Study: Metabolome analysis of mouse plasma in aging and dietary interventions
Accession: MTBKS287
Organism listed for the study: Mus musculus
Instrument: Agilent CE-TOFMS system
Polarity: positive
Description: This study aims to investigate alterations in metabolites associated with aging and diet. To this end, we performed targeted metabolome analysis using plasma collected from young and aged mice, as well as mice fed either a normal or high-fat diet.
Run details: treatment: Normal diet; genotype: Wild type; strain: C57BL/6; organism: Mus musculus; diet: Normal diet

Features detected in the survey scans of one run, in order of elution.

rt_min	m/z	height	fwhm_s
14.75	135.002	5.8e3	5
14.77	65.968	9.2e3	9
14.77	83.149	2.7e3	16
14.79	107.073	3.3e3	4
14.81	377.322	2.9e3	7
14.82	97.216	2.7e3	5
14.84	65.921	9.9e3	4
14.84	377.330	3.3e3	197
14.86	55.037	1.1e4	31
14.86	425.213	4.7e3	5
14.86	66.582	4.7e3	5
14.86	67.002	3.2e3	7
14.87	116.996	4.3e3	6
14.89	162.995	3.8e3	5
14.89	66.808	3.8e3	7
14.92	65.813	1.2e4	7
14.93	425.220	6.7e3	4
14.94	67.214	2.9e3	7
14.98	425.213	6.2e3	7
14.99	67.162	3.3e3	5
15.01	65.935	9.6e3	3
15.01	93.052	3.0e3	41
15.02	116.986	4.6e3	10
15.03	64.980	2.7e3	7
15.04	66.181	1.3e4	5
15.04	425.220	6.8e3	5
15.04	297.239	2.9e3	18
15.07	84.961	2.8e3	30
15.08	116.996	5.5e3	10
15.08	97.172	3.9e3	41
15.09	66.296	6.8e3	7
15.09	66.794	3.9e3	8
15.09	87.081	2.7e3	19
15.11	151.095	4.0e3	16
15.12	425.212	6.4e3	3
15.12	66.841	3.7e3	8
15.14	65.776	1.3e4	5
15.15	68.023	4.2e3	13
15.16	67.214	3.1e3	8
15.18	65.822	1.2e4	7
